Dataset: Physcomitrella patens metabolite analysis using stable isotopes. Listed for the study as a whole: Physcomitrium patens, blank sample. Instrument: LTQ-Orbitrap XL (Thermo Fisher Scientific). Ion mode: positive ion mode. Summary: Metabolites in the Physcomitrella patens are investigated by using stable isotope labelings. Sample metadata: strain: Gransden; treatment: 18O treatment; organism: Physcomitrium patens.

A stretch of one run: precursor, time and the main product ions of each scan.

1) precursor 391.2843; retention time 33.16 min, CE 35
strong (>30%): 149.089
medium (5-30%): 167.031 260.170 278.134 279.065 341.287 342.245 359.862 373.254
weak (<5%): 356.328

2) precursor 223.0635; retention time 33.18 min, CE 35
strong (>30%): 207.060
medium (5-30%): 208.088 209.050
weak (<5%): 183.157 205.191 210.029

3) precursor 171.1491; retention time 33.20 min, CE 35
strong (>30%): 128.933 130.108 153.097
medium (5-30%): 101.077 127.079 130.991 141.117 143.122 148.028 162.040

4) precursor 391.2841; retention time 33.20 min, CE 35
strong (>30%): 149.050
medium (5-30%): 167.027 279.000 341.128 342.262 373.287
weak (<5%): 259.714 278.216 345.149 355.754

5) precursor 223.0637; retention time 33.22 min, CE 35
strong (>30%): 207.074
medium (5-30%): 208.114 209.028
weak (<5%): 182.987 205.206 210.104

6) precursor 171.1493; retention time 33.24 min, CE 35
strong (>30%): 89.112
weak (<5%): 130.059 135.033 143.190 153.050

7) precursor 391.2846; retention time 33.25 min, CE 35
strong (>30%): 149.150
medium (5-30%): 167.042 260.235 260.964 278.910 341.423 342.336 372.868
weak (<5%): 360.113 373.769

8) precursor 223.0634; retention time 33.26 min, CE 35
strong (>30%): 207.115
medium (5-30%): 208.116 208.993
weak (<5%): 182.958 205.196 210.053

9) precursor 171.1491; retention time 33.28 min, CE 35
strong (>30%): 89.098
medium (5-30%): 153.173
weak (<5%): 125.147 129.058 129.990 162.132

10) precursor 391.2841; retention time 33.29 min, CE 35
strong (>30%): 149.034
medium (5-30%): 167.046 259.868 278.954 341.221 342.302 373.173
weak (<5%): 278.321 328.175 356.158

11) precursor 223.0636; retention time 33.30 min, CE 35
strong (>30%): 207.058
medium (5-30%): 208.083 209.032
weak (<5%): 182.981 205.187 209.999

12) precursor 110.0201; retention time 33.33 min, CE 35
strong (>30%): 81.086 105.027 106.110

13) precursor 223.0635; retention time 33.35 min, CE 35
strong (>30%): 207.075
medium (5-30%): 208.123 209.070
weak (<5%): 183.107 205.263 210.041

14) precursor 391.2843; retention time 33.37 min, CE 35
strong (>30%): 149.068 278.966
medium (5-30%): 167.062 259.708 341.223 342.347 373.107
weak (<5%): 356.142 359.234 360.268

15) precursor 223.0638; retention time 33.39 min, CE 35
strong (>30%): 207.078
medium (5-30%): 208.041 209.068
weak (<5%): 182.993 205.112 210.080

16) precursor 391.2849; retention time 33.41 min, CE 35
strong (>30%): 149.066 278.874
medium (5-30%): 167.081 341.220 342.233 373.156
weak (<5%): 195.163 298.791 356.284 359.783

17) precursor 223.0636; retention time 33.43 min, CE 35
strong (>30%): 207.109
medium (5-30%): 208.095 209.004
weak (<5%): 183.077 205.148 210.068

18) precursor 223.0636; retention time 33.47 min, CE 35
strong (>30%): 207.096
medium (5-30%): 208.130 209.088
weak (<5%): 183.078 210.003

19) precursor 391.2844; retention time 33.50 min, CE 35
strong (>30%): 149.051
medium (5-30%): 167.058 260.152 278.862 341.220 342.143 373.239
weak (<5%): 356.086 360.080 372.393

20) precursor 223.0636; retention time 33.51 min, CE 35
strong (>30%): 207.090
medium (5-30%): 208.067 209.046
weak (<5%): 183.018 205.149 210.035

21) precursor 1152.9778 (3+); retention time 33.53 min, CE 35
strong (>30%): 1140.324 1446.080 1489.151 1489.886 1490.531 1546.619
medium (5-30%): 1082.372 1224.772 1480.123 1481.133

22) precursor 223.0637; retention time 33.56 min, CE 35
strong (>30%): 207.133
medium (5-30%): 208.104 209.040
weak (<5%): 183.070 205.180 210.139

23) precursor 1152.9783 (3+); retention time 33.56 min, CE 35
strong (>30%): 1140.465 1489.150 1489.849 1490.527
medium (5-30%): 1082.534 1117.971 1223.904 1446.345 1481.042 1546.252

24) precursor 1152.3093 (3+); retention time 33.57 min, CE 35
strong (>30%): 1139.568 1223.904 1488.751 1489.387 1545.633
medium (5-30%): 1133.856 1140.190 1388.220 1445.534 1480.041

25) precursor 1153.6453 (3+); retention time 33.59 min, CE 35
strong (>30%): 1140.845 1489.638 1490.399 1491.008 1547.031
medium (5-30%): 1083.217 1224.931 1446.003 1480.748 1481.590

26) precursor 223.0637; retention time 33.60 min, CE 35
strong (>30%): 207.046
medium (5-30%): 208.148 209.048
weak (<5%): 183.032 205.174 210.024

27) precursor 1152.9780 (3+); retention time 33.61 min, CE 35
strong (>30%): 1140.349 1489.169 1490.055
medium (5-30%): 1082.552 1224.728 1281.388 1388.462 1446.124 1480.748 1546.083

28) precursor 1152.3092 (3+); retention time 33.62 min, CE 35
strong (>30%): 1489.048
medium (5-30%): 1117.922 1139.590 1140.241 1223.915 1387.829 1445.530 1480.023 1490.108 1545.518

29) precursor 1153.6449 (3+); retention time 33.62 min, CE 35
strong (>30%): 1140.886 1490.059 1491.065
medium (5-30%): 1082.452 1389.724 1447.062 1481.120 1482.015 1489.073 1547.521

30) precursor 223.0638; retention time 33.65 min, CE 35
strong (>30%): 207.050
medium (5-30%): 208.053 209.074
weak (<5%): 182.967 205.142 210.001

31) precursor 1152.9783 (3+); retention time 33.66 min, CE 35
strong (>30%): 1489.297 1490.044
medium (5-30%): 1140.589 1223.931 1281.057 1445.648 1446.535 1480.248 1481.012 1546.056

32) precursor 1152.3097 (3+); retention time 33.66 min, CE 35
strong (>30%): 1139.792 1224.102 1445.558 1479.893 1488.748 1489.460
medium (5-30%): 1388.190 1480.646 1545.557 1589.591

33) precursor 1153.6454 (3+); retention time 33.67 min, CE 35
strong (>30%): 1140.870 1481.640 1489.478 1490.396 1491.038 1547.473
medium (5-30%): 1225.624 1446.227 1447.233 1546.276

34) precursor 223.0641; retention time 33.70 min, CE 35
strong (>30%): 207.075
medium (5-30%): 208.092 209.003
weak (<5%): 183.017 205.162 210.056

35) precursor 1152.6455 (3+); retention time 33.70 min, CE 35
strong (>30%): 1489.172 1489.922
medium (5-30%): 1082.424 1117.980 1140.011 1280.456 1445.971 1480.334 1545.666 1546.341

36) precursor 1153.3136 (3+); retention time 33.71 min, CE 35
strong (>30%): 1140.745 1489.661 1490.537
medium (5-30%): 1083.556 1224.848 1445.942 1481.092 1488.856 1546.336 1547.161

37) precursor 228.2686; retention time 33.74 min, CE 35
strong (>30%): 186.988
medium (5-30%): 211.204
weak (<5%): 85.096 155.029 175.175 188.041 191.222 206.146 209.154 210.229

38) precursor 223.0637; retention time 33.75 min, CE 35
strong (>30%): 207.053
medium (5-30%): 208.980

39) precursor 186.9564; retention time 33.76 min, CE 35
strong (>30%): 145.948
medium (5-30%): 97.079 114.989 125.024 129.052 143.073 163.926
weak (<5%): 137.993 159.174 169.093

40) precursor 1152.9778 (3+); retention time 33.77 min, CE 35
strong (>30%): 1140.399 1480.688 1489.589 1490.464
medium (5-30%): 1083.022 1134.625 1224.039 1445.630 1446.667 1545.987

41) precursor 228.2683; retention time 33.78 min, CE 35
strong (>30%): 186.914
medium (5-30%): 211.201
weak (<5%): 85.098 169.011 187.959 191.123 193.188 208.232 209.200 210.099

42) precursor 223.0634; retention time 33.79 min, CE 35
strong (>30%): 207.039
medium (5-30%): 209.073

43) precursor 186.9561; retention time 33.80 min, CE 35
strong (>30%): 114.996 145.959
medium (5-30%): 96.992 124.970 128.983 142.874 163.955
weak (<5%): 88.112 138.021 169.080

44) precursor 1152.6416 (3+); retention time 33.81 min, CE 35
strong (>30%): 1140.157 1489.256 1489.883
medium (5-30%): 1025.828 1093.948 1167.436 1388.451 1445.683 1481.058 1545.885

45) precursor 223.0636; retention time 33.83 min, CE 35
strong (>30%): 207.086
medium (5-30%): 208.053 209.000
weak (<5%): 182.939 205.158 210.024

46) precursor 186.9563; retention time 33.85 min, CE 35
strong (>30%): 145.951
medium (5-30%): 97.078 115.048 125.089 129.068 142.986 163.918
weak (<5%): 88.022 138.064 169.167

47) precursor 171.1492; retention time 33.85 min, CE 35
strong (>30%): 89.096
medium (5-30%): 153.091
weak (<5%): 129.010 130.102 135.094 142.908 156.020

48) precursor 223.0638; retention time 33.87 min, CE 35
strong (>30%): 207.075
medium (5-30%): 208.052 209.053
weak (<5%): 183.132 210.006

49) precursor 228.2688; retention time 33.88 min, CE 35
strong (>30%): 186.944
weak (<5%): 175.219 193.214 210.153 211.125 212.086

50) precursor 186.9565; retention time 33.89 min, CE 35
strong (>30%): 114.997 145.940
medium (5-30%): 97.086 125.053 129.006 142.953 163.943
weak (<5%): 88.089 135.901 138.078

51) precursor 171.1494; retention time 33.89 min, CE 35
strong (>30%): 89.120
weak (<5%): 57.013 125.132 129.120 130.070 135.157 143.163 150.114 156.110 162.124

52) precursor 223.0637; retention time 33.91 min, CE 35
strong (>30%): 207.095
medium (5-30%): 208.056 208.991
weak (<5%): 183.057 205.010 210.029

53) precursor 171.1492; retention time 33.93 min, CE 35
strong (>30%): 89.116
medium (5-30%): 153.111
weak (<5%): 143.064 149.992 156.169

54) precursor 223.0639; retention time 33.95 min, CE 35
strong (>30%): 207.097
medium (5-30%): 208.138 209.065
weak (<5%): 182.950 205.210 210.090

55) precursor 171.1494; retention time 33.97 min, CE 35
strong (>30%): 130.013 135.083 153.137
medium (5-30%): 107.096 125.121 126.069 126.971 143.139 150.096 156.099

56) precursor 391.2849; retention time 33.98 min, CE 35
strong (>30%): 149.073 278.947
medium (5-30%): 167.000 260.327 341.211 342.243 360.022 373.142
weak (<5%): 298.842 374.098

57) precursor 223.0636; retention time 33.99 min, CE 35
strong (>30%): 207.029
medium (5-30%): 208.138 209.075
weak (<5%): 182.944 210.002

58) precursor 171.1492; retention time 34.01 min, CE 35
strong (>30%): 130.068 153.195
medium (5-30%): 113.048 115.134 129.082 154.103 156.117
weak (<5%): 77.069 128.057 151.055

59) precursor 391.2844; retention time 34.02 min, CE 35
strong (>30%): 149.111
medium (5-30%): 166.996 279.057 341.199 342.223 372.972
weak (<5%): 259.917 278.327 360.079 373.910

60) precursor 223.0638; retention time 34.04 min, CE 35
strong (>30%): 207.082
medium (5-30%): 208.084 208.996
weak (<5%): 182.846 205.110 210.092

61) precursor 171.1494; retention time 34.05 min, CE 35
strong (>30%): 130.106 153.162
medium (5-30%): 73.084 93.050 113.099 124.985 140.891 143.081 154.168 159.167

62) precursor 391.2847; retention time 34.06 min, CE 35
strong (>30%): 149.121 278.869
medium (5-30%): 167.023 260.264 341.251 342.165 373.335
weak (<5%): 260.933 298.787 360.010

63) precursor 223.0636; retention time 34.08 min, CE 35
strong (>30%): 207.080
medium (5-30%): 208.065 209.016
weak (<5%): 182.980 205.166 210.083

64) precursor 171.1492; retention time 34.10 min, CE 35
strong (>30%): 72.103
medium (5-30%): 83.112 113.133 130.131 143.001 150.087 158.979
weak (<5%): 109.144 125.057 126.037

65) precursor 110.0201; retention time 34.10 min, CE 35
strong (>30%): 65.972 105.042

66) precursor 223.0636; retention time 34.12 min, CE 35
strong (>30%): 207.059
medium (5-30%): 208.100 209.002
weak (<5%): 183.055 210.032

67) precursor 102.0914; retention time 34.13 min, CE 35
strong (>30%): 60.161 81.602 90.369
medium (5-30%): 74.105
weak (<5%): 85.134

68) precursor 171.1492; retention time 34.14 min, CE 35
strong (>30%): 130.056 150.194 162.176
medium (5-30%): 101.085 108.853 125.086 132.144 140.926 147.808 154.062

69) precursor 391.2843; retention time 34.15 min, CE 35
strong (>30%): 149.098
medium (5-30%): 167.020 259.946 260.772 278.907 341.328 342.203 373.273
weak (<5%): 258.955 354.978

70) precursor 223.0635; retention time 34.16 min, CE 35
strong (>30%): 207.063
medium (5-30%): 208.087 209.034
weak (<5%): 182.988 205.108 210.018

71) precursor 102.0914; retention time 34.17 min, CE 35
strong (>30%): 60.141 81.674 90.404
medium (5-30%): 74.217
weak (<5%): 84.145 85.252 89.258

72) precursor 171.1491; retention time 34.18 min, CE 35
strong (>30%): 130.076 153.099
medium (5-30%): 138.882 141.975 150.199 156.157
weak (<5%): 121.159 147.092 151.809 154.143

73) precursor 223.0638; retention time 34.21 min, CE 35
strong (>30%): 207.031
medium (5-30%): 208.074 209.081
weak (<5%): 182.889 205.180 210.025

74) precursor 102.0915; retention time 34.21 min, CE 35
strong (>30%): 60.130 81.559 90.306
medium (5-30%): 74.145
weak (<5%): 85.155

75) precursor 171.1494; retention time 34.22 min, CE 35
strong (>30%): 130.102 153.175
medium (5-30%): 57.071 111.084 129.029 135.173 143.010 150.196 154.136 161.956

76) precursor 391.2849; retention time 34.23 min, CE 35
strong (>30%): 149.019 278.951
medium (5-30%): 167.072 341.190 342.200 345.220 372.449
weak (<5%): 356.159 360.352 373.290

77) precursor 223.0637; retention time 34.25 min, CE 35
strong (>30%): 207.070
medium (5-30%): 208.073 209.048
weak (<5%): 183.028 205.229 210.047

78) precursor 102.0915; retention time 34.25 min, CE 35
strong (>30%): 60.135 81.591 90.406
medium (5-30%): 74.173
weak (<5%): 85.005

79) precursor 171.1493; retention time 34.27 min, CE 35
strong (>30%): 89.094
medium (5-30%): 153.072
weak (<5%): 73.075 129.828 143.140 149.918 156.092

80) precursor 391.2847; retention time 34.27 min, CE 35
strong (>30%): 149.082
medium (5-30%): 166.998 260.004 279.011 341.230 342.265 373.149
weak (<5%): 355.240 356.200 360.233

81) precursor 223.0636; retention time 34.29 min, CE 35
strong (>30%): 207.123
medium (5-30%): 208.083 209.030
weak (<5%): 183.102 210.058

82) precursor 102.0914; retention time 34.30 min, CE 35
strong (>30%): 85.103 98.896
medium (5-30%): 88.932

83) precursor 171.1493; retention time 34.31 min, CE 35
strong (>30%): 89.126
medium (5-30%): 72.064 153.087
weak (<5%): 111.025 129.095 130.076 135.137 157.090

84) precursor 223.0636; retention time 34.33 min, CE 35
strong (>30%): 207.039
medium (5-30%): 208.065 209.074
weak (<5%): 183.038 205.085 209.992

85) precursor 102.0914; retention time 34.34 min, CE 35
strong (>30%): 83.974 85.095
medium (5-30%): 99.113

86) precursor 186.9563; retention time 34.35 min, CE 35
strong (>30%): 115.038 145.940
medium (5-30%): 97.014 125.001 129.007 142.915 163.930
weak (<5%): 135.891 138.140 169.081

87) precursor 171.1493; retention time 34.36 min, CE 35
strong (>30%): 130.095 143.002
medium (5-30%): 111.019 112.053 141.158 148.037 150.087 151.030 156.022 158.925

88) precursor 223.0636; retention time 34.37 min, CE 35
strong (>30%): 207.096
medium (5-30%): 208.076 209.045
weak (<5%): 183.103 210.035

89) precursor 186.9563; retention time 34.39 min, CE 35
strong (>30%): 145.961
medium (5-30%): 97.052 114.990 124.988 129.005 143.070 163.998
weak (<5%): 88.084 142.085 169.158

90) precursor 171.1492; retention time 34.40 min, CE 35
strong (>30%): 89.125
medium (5-30%): 72.106 153.130
weak (<5%): 129.029 130.083 143.116 150.151

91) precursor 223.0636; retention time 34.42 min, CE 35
strong (>30%): 207.062
medium (5-30%): 208.070 209.047
weak (<5%): 182.888 205.078 210.014

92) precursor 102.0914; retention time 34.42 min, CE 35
strong (>30%): 83.930 98.923
medium (5-30%): 91.017 98.083 99.999

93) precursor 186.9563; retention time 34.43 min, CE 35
strong (>30%): 115.100 145.954
medium (5-30%): 97.011 125.007 129.052 142.920 163.976
weak (<5%): 88.083 136.061 159.148

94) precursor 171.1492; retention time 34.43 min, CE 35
strong (>30%): 89.121
medium (5-30%): 153.139
weak (<5%): 73.066 130.124 143.108 150.070 159.097

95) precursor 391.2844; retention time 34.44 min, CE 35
strong (>30%): 149.108 279.027
medium (5-30%): 167.000 260.208 341.224 342.213 359.811 373.163
weak (<5%): 356.082 372.278

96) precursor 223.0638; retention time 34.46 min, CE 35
strong (>30%): 207.074
medium (5-30%): 208.103 209.030
weak (<5%): 182.909 205.179 210.010

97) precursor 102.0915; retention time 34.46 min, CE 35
strong (>30%): 84.015 90.929 95.049
medium (5-30%): 56.044

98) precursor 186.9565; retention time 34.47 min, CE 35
strong (>30%): 115.060 145.975
medium (5-30%): 97.014 125.012 128.996 143.002 163.952
weak (<5%): 138.044 142.080 169.175

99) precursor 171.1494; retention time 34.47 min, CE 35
strong (>30%): 89.122
weak (<5%): 130.097 143.009

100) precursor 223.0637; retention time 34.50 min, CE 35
strong (>30%): 207.115
medium (5-30%): 208.072 209.060
weak (<5%): 183.070 205.169 210.133
